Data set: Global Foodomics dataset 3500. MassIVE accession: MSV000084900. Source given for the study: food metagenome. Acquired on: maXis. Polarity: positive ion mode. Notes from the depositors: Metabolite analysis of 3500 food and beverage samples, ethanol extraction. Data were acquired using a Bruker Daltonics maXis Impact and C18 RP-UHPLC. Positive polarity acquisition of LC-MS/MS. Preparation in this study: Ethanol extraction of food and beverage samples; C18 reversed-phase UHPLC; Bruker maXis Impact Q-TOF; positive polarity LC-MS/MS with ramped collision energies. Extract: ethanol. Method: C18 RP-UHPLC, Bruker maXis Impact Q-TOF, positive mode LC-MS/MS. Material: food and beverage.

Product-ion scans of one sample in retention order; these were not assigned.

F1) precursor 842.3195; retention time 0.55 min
strong (>30%): 762.3683 600.3138
medium (5-30%): 763.3699 602.3196 601.3187 438.2617 293.2047 292.2035
weak (<5%): 764.3677 583.2939 439.2661 275.1743 176.1077 171.1483

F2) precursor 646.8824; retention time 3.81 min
strong (>30%): 244.1286
medium (5-30%): 644.0087 634.4276 606.4330 521.3492 245.1304 226.1585 201.1232 173.1258 147.0768 130.0493 70.0671
weak (<5%): 416.2087 325.2268

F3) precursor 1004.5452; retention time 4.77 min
strong (>30%): 1004.5432 736.3760 735.3732 491.2505 326.1697
medium (5-30%): 839.4660 807.4200 806.4089 570.2902 514.3004 492.2505 367.2355 227.1026 217.1359

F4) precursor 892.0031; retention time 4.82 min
strong (>30%): 892.0005 421.1719 342.2401 292.1289 181.0976 136.0761
medium (5-30%): 681.9224 681.4149 293.1294 275.1035 258.1085 197.1288 183.1493 169.1339

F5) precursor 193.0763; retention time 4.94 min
strong (>30%): 123.0799 96.0676 95.0607
medium (5-30%): 183.0794 158.0758 135.0470 107.0493

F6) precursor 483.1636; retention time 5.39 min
strong (>30%): 131.0490
medium (5-30%): 291.1011 179.0701 163.0751 161.0607 147.0447 132.0522 103.0560
weak (<5%): 133.0669 105.0694

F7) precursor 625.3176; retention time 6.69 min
strong (>30%): 622.0289
medium (5-30%): 623.0319 540.0058 477.9894
weak (<5%): 558.0152

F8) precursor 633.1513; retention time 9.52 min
strong (>30%): 633.1537
medium (5-30%): 373.1006 361.0222 358.0730 357.0676 356.0718 355.0735 301.0617 299.0627 287.0036 285.0077 225.0628 225.0417 223.0642

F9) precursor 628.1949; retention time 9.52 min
strong (>30%): 356.0724 355.0717 299.0623 285.0108 223.0654
medium (5-30%): 371.0989 359.0272 357.0677 297.0805 281.0507 225.0444 224.0641 149.0462 73.0488

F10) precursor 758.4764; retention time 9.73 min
strong (>30%): 758.4714 715.4352 618.4604 617.4556 595.4743 184.0740 164.0095 120.9666
medium (5-30%): 716.4338 619.4652 596.4790 437.2033 185.0839 165.0122

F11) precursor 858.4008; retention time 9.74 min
strong (>30%): 596.4771 595.4745
medium (5-30%): 597.4814 335.2610 261.2207 121.1024
weak (<5%): 135.1178

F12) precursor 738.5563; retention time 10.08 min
strong (>30%): 738.5533 595.4736 304.2637
medium (5-30%): 601.5143 597.4850 596.4783 305.2664
weak (<5%): 598.4944 335.2667 306.2858 184.0725 121.1006
